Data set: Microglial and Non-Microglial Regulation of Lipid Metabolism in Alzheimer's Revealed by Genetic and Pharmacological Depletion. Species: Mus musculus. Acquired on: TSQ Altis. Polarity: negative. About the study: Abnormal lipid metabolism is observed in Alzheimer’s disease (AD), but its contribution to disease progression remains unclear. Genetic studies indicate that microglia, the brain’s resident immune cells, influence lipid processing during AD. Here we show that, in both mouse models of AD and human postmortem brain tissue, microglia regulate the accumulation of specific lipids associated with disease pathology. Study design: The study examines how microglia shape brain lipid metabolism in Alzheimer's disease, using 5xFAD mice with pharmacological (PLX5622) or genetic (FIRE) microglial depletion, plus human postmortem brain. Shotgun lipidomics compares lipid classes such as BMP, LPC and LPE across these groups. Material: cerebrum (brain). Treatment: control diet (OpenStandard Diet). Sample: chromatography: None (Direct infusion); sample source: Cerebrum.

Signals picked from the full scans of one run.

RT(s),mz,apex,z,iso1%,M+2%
23,686.7,1.3e5,-,-,-
23,608.8,7.1e4,-,-,-
23,756.8,7.0e4,1,61,-
23,650.6,6.9e4,-,-,-
23,751.7,6.1e4,-,-,-
23,840.2,6.1e4,-,-,-
23,839.0,6.0e4,-,-,-
23,677.5,6.0e4,-,-,-
23,657.4,5.9e4,-,-,-
23,645.2,5.5e4,-,-,-
23,621.5,5.0e4,-,-,-
23,926.3,4.9e4,-,-,-
23,785.0,4.5e4,-,-,-
23,724.5,3.7e4,-,-,-
23,682.2,3.6e4,-,-,-
23,704.2,3.5e4,-,-,-
23,979.9,3.4e4,-,-,-
23,907.8,2.7e4,-,-,-
23,618.2,2.5e4,-,-,-
24,740.5,6.7e4,-,-,-
24,675.5,6.2e4,-,-,-
24,682.7,5.8e4,-,-,-
24,600.7,5.8e4,-,-,-
24,651.6,5.8e4,-,-,-
24,657.8,4.7e4,-,-,-
24,780.0,4.7e4,-,-,-
24,611.8,4.6e4,-,-,-
24,638.9,4.6e4,-,-,-
24,874.5,4.6e4,-,-,-
24,877.9,4.5e4,-,-,-
24,962.5,4.5e4,1,58,-
24,804.2,4.2e4,-,-,-
24,619.6,4.2e4,-,-,-
24,866.1,4.0e4,-,-,-
24,867.5,4.0e4,-,-,-
24,989.3,3.8e4,-,-,-
24,985.1,3.6e4,-,-,-
24,973.4,2.7e4,-,-,-
25,701.1,7.4e4,-,-,-
25,694.6,7.3e4,-,-,-
25,699.0,6.5e4,-,-,-
25,764.8,6.3e4,-,-,-
25,774.3,6.2e4,-,-,-
25,707.1,6.1e4,-,-,-
25,740.9,5.6e4,-,-,-
25,631.7,5.3e4,-,-,-
25,647.4,5.2e4,-,-,-
25,798.0,5.1e4,-,-,-
25,719.8,5.0e4,-,-,-
25,841.8,4.5e4,-,-,-
25,733.1,4.4e4,-,-,-
25,634.5,4.4e4,-,-,-
25,990.8,3.8e4,-,-,-
25,660.7,3.7e4,-,-,-
25,832.0,3.4e4,-,-,-
25,928.3,3.3e4,-,-,-
25,865.3,3.1e4,-,-,-
25,908.5,3.1e4,-,-,-
25,931.3,3.0e4,-,-,-
26,726.5,6.6e4,-,-,-
26,704.8,5.7e4,-,-,-
26,936.8,5.2e4,1,71,-
26,869.6,5.1e4,-,-,-
26,888.9,5.1e4,-,-,-
26,781.9,4.7e4,-,-,-
26,712.3,4.4e4,-,-,-
26,943.4,4.4e4,-,-,-
26,903.3,4.2e4,-,-,-
26,961.4,4.0e4,-,-,-
26,831.4,4.0e4,-,-,-
26,607.0,3.9e4,-,-,-
26,916.6,3.7e4,-,-,-
26,948.1,3.5e4,-,-,-
26,954.1,3.5e4,-,-,-
26,998.9,3.4e4,-,-,-
26,868.1,3.1e4,-,-,-
26,897.0,2.8e4,-,-,-
26,658.8,8.6e4,-,-,-
26,885.8,6.7e4,-,-,-
26,716.4,6.1e4,-,-,-
26,725.9,5.4e4,-,-,-
26,676.2,4.8e4,-,-,-
26,812.3,4.8e4,-,-,-
26,685.0,4.7e4,-,-,-
26,798.5,4.2e4,-,-,-
26,899.6,3.5e4,-,-,-
26,958.5,3.2e4,-,-,-
26,967.7,3.1e4,-,-,-
26,913.7,3.0e4,-,-,-
27,670.6,6.7e4,-,-,-
27,661.8,5.6e4,-,-,-
27,636.8,5.2e4,-,-,-
27,659.4,5.0e4,-,-,-
27,787.8,4.8e4,-,-,-
27,934.5,4.0e4,-,-,-
27,963.5,3.9e4,-,-,-
27,946.7,3.9e4,-,-,-
28,694.7,7.6e4,-,-,-
28,729.0,6.9e4,-,-,-
28,711.8,6.2e4,-,-,-
28,746.6,6.1e4,-,-,-
28,645.8,6.0e4,-,-,-
28,736.6,5.9e4,-,-,-
28,725.0,5.7e4,-,-,-
28,761.2,5.7e4,-,-,-
28,613.8,5.0e4,-,-,-
28,894.6,4.5e4,-,-,-
28,892.7,4.3e4,-,-,-
28,900.5,4.3e4,-,-,-
28,925.4,4.2e4,-,-,-
28,639.5,3.9e4,-,-,-
28,984.4,3.8e4,-,-,-
28,871.2,3.2e4,-,-,-
28,917.8,2.6e4,-,-,-
29,712.7,7.4e4,-,-,-
29,766.9,7.2e4,-,-,-
29,677.8,6.8e4,-,-,-
29,801.6,6.2e4,-,-,-
29,690.7,6.0e4,-,-,-
29,604.0,5.5e4,-,-,-
29,627.7,5.4e4,-,-,-
29,706.2,5.4e4,-,-,-
29,757.3,5.2e4,-,-,-
29,852.7,4.8e4,-,-,-
29,664.3,4.6e4,-,-,-
29,874.9,4.4e4,-,-,-
29,932.6,4.2e4,-,-,-
29,968.1,4.2e4,-,-,-
29,833.1,4.0e4,-,-,-
29,996.7,2.9e4,-,-,-
30,749.9,7.6e4,-,-,-
30,754.7,6.4e4,1,58,-
30,743.1,6.4e4,-,-,-
30,877.5,6.3e4,-,-,-
30,672.4,6.1e4,-,-,-
30,612.3,6.0e4,-,-,-
30,692.6,6.0e4,-,-,-
30,721.1,5.9e4,-,-,-
30,879.1,5.8e4,-,-,-
30,661.2,5.6e4,-,-,-
30,802.6,5.3e4,-,-,-
30,804.7,5.3e4,-,-,-
30,642.4,5.2e4,-,-,-
30,942.3,5.2e4,-,-,-
30,965.5,4.8e4,-,-,-
30,884.3,4.6e4,-,-,-
30,881.2,4.4e4,-,-,-
30,979.5,4.2e4,-,-,-
30,956.1,4.1e4,-,-,-
30,896.4,4.0e4,-,-,-
30,961.1,4.0e4,-,-,-
30,992.0,3.7e4,-,-,-
30,988.3,2.7e4,-,-,-
30,814.6,7.9e4,1,69,-
30,808.2,7.9e4,-,-,-
30,848.9,7.6e4,-,-,-
30,628.4,7.6e4,-,-,-
30,818.5,7.5e4,-,-,-
30,785.1,7.4e4,-,-,-
30,759.7,7.3e4,-,-,-
30,652.8,7.0e4,-,-,-
30,711.3,6.9e4,-,-,-
30,882.5,6.8e4,-,-,-
30,645.3,6.8e4,-,-,-
30,905.8,6.7e4,-,-,-
30,753.1,6.4e4,-,-,-
30,626.9,6.4e4,-,-,-
30,653.8,6.3e4,-,-,-
30,847.4,6.3e4,-,-,-
30,747.5,6.2e4,-,-,-
30,674.8,6.1e4,-,-,-
30,938.4,6.0e4,-,-,-
30,901.8,5.9e4,-,-,-
30,954.5,5.7e4,-,-,-
30,715.9,5.6e4,-,-,-
30,818.9,5.6e4,-,-,-
30,970.0,5.5e4,-,-,-
30,937.4,5.3e4,-,-,-
30,910.8,5.2e4,-,-,-
30,889.4,5.2e4,-,-,-
30,990.2,5.2e4,-,-,-
30,800.1,5.2e4,-,-,-
30,983.5,5.2e4,-,-,-
30,825.8,5.1e4,-,-,-
30,601.6,5.1e4,-,-,-
30,940.3,5.0e4,1,89,-
30,674.3,5.0e4,-,-,-
30,663.6,4.9e4,-,-,-
30,924.1,4.4e4,-,-,-
30,930.5,3.8e4,-,-,-
30,996.3,3.5e4,-,-,-
30,951.8,3.4e4,-,-,-
31,709.4,9.6e4,-,-,-
31,825.5,9.5e4,1,68,-
31,795.7,8.9e4,-,-,-
31,642.6,8.7e4,-,-,-
31,668.3,8.7e4,-,-,-
31,761.6,7.9e4,-,-,-
31,790.1,7.9e4,-,-,-
31,637.7,7.7e4,-,-,-
31,864.3,7.6e4,-,-,-
31,722.5,7.6e4,1,63,-
31,679.9,7.4e4,-,-,-
31,690.0,7.4e4,-,-,-
31,777.6,7.3e4,-,-,-
31,742.7,7.1e4,-,-,-
31,687.3,7.0e4,-,-,-
31,755.7,6.8e4,-,-,-
31,681.6,6.7e4,-,-,-
31,669.4,6.7e4,-,-,-
31,972.8,6.7e4,1,64,-
31,699.8,6.6e4,-,-,-
31,773.7,6.6e4,-,-,-
31,854.6,6.5e4,1,74,-
31,673.5,6.2e4,-,-,-
31,877.0,6.2e4,-,-,-
31,620.7,6.1e4,-,-,-
31,717.3,6.0e4,-,-,-
31,769.0,6.0e4,-,-,-
31,793.0,5.8e4,-,-,-
31,719.0,5.7e4,-,-,-
31,677.0,5.6e4,-,-,-
31,695.7,5.5e4,-,-,-
31,968.7,5.5e4,-,-,-
31,803.2,5.4e4,-,-,-
31,845.7,5.4e4,-,-,-
31,807.4,5.2e4,-,-,-
31,866.5,5.1e4,1,72,-
31,980.5,5.0e4,-,-,-
31,871.6,5.0e4,-,-,-
31,911.3,4.8e4,1,90,-
31,853.3,4.7e4,-,-,-
31,631.1,4.5e4,-,-,-
31,944.6,4.1e4,-,-,-
31,915.9,3.8e4,-,-,-
31,955.1,3.5e4,-,-,-
32,658.5,9.5e4,-,-,-
32,787.4,8.9e4,-,-,-
32,630.7,7.5e4,-,-,-
32,987.4,7.0e4,-,-,-
32,747.1,6.9e4,-,-,-
32,731.4,6.7e4,-,-,-
32,654.8,6.5e4,-,-,-
32,697.6,6.5e4,-,-,-
32,805.7,6.4e4,-,-,-
32,612.8,6.4e4,-,-,-
32,813.6,6.0e4,-,-,-
32,739.7,5.9e4,-,-,-
32,746.3,5.9e4,-,-,-
32,897.3,5.9e4,1,62,-
32,859.8,5.8e4,-,-,-
32,959.8,5.8e4,1,79,-
32,783.6,5.7e4,-,-,-
32,974.6,5.3e4,1,73,-
32,868.5,5.3e4,-,-,-
32,919.9,5.3e4,-,-,-
32,655.4,5.2e4,-,-,-
32,905.2,5.1e4,-,-,-
32,940.6,4.9e4,1,91,-
32,741.3,4.8e4,-,-,-
32,870.6,4.6e4,-,-,-
32,652.6,4.5e4,-,-,-
32,875.5,4.4e4,-,-,-
32,816.1,4.1e4,-,-,-
32,874.1,4.1e4,-,-,-
32,983.0,3.7e4,-,-,-
32,952.6,3.5e4,-,-,-
32,947.5,3.5e4,-,-,-
32,973.2,3.4e4,-,-,-
32,935.1,3.4e4,-,-,-
32,998.6,3.3e4,-,-,-
33,649.8,8.1e4,-,-,-
33,776.6,8.0e4,-,-,-
33,853.9,7.8e4,-,-,-
33,671.7,7.4e4,-,-,-
33,828.9,7.3e4,-,-,-
33,760.7,7.1e4,-,-,-
33,941.9,7.0e4,-,-,-
33,801.1,6.8e4,-,-,-
33,921.5,6.6e4,-,-,-
33,775.2,6.6e4,-,-,-
33,771.1,6.4e4,-,-,-
33,702.4,6.4e4,-,-,-
33,651.9,6.2e4,-,-,-
33,962.9,6.1e4,-,-,-
33,737.0,5.9e4,-,-,-
33,706.7,5.9e4,-,-,-
33,734.6,5.9e4,-,-,-
33,782.1,5.7e4,-,-,-
33,723.0,5.4e4,-,-,-
33,733.9,5.4e4,-,-,-
33,689.5,5.0e4,-,-,-
33,861.7,5.0e4,-,-,-
33,845.2,5.0e4,-,-,-
33,918.1,4.9e4,-,-,-
33,957.2,4.9e4,1,87,-
33,961.6,4.9e4,-,-,-
33,725.5,4.8e4,-,-,-
33,958.8,4.8e4,-,-,-
33,989.1,4.7e4,-,-,-
33,799.5,4.5e4,-,-,-
33,994.0,4.3e4,-,-,-
33,950.5,4.2e4,-,-,-
33,935.6,4.1e4,-,-,-
33,873.1,3.0e4,-,-,-
33,915.0,2.3e4,-,-,-
34,656.7,7.5e4,-,-,-
34,655.8,7.1e4,-,-,-
34,680.6,7.0e4,-,-,-
34,633.0,6.9e4,-,-,-
34,712.2,6.8e4,-,-,-
34,716.7,6.7e4,-,-,-
34,717.7,6.4e4,-,-,-
34,662.7,6.4e4,-,-,-
34,721.7,6.3e4,-,-,-
34,626.6,6.3e4,-,-,-
34,785.4,6.3e4,-,-,-
34,644.6,6.2e4,-,-,-
34,841.5,6.1e4,-,-,-
34,737.9,6.1e4,-,-,-
34,967.9,6.0e4,-,-,-
34,891.1,6.0e4,-,-,-
34,859.5,6.0e4,-,-,-
34,666.4,6.0e4,-,-,-
34,718.6,5.8e4,-,-,-
34,755.2,5.6e4,-,-,-
34,780.9,5.6e4,-,-,-
34,867.1,5.3e4,-,-,-
34,662.2,5.1e4,-,-,-
34,912.0,4.8e4,-,-,-
34,954.1,4.4e4,-,-,-
34,704.1,4.1e4,-,-,-
34,936.5,3.9e4,-,-,-
34,953.2,3.9e4,-,-,-
34,945.3,3.8e4,-,-,-
34,939.8,3.8e4,-,-,-
34,989.7,3.2e4,-,-,-
34,744.2,8.7e4,-,-,-
34,719.6,8.6e4,-,-,-
34,607.9,8.1e4,-,-,-
34,758.1,7.9e4,-,-,-
34,856.1,7.1e4,-,-,-
34,604.6,6.7e4,-,-,-
34,609.8,6.7e4,-,-,-
34,762.9,6.6e4,-,-,-
34,925.9,6.2e4,-,-,-
34,850.4,6.1e4,1,61,-
34,879.8,5.7e4,-,-,-
34,782.9,5.7e4,-,-,-
34,676.6,5.7e4,-,-,-
34,643.4,5.3e4,-,-,-
34,873.5,5.2e4,-,-,-
34,898.9,4.9e4,-,-,-
34,982.1,4.7e4,-,-,-
34,953.6,4.5e4,-,-,-
34,929.8,4.5e4,-,-,-
34,908.2,4.3e4,-,-,-
34,865.1,4.2e4,-,-,-
34,985.7,4.0e4,-,-,-
34,978.1,4.0e4,-,-,-
34,949.3,3.9e4,-,-,-
34,903.4,3.9e4,-,-,-
34,928.0,3.4e4,-,-,-
34,768.0,2.8e4,-,-,-
35,615.2,8.9e4,-,-,-
35,745.6,7.8e4,-,-,-
35,665.4,7.8e4,-,-,-
35,823.4,7.5e4,1,80,-
35,606.9,7.4e4,-,-,-
35,798.6,7.1e4,-,-,-
35,752.4,7.0e4,-,-,-
35,713.7,6.8e4,-,-,-
35,629.6,6.3e4,-,-,-
35,698.2,6.2e4,-,-,-
35,763.9,6.1e4,-,-,-
35,781.5,6.1e4,-,-,-
35,696.3,6.0e4,-,-,-
35,737.5,5.9e4,-,-,-
35,632.6,5.8e4,-,-,-
35,991.5,5.8e4,1,70,-
35,714.6,5.6e4,-,-,-
35,848.2,5.5e4,-,-,-
35,899.4,5.4e4,-,-,-
35,793.5,5.3e4,-,-,-
35,843.8,5.2e4,-,-,-
35,784.5,5.2e4,-,-,-
35,903.7,4.7e4,-,-,-
35,856.5,4.7e4,-,-,-
35,625.6,4.4e4,-,-,-
35,933.6,4.3e4,-,-,-
35,970.6,4.2e4,-,-,-
35,641.9,4.1e4,-,-,-
35,897.5,4.1e4,-,-,-
35,893.1,4.1e4,-,-,-
35,871.5,3.7e4,-,-,-
36,765.3,7.4e4,-,-,-
36,650.9,7.3e4,-,-,-
36,771.6,7.3e4,-,-,-
36,621.1,6.9e4,-,-,-
36,817.1,6.6e4,-,-,-
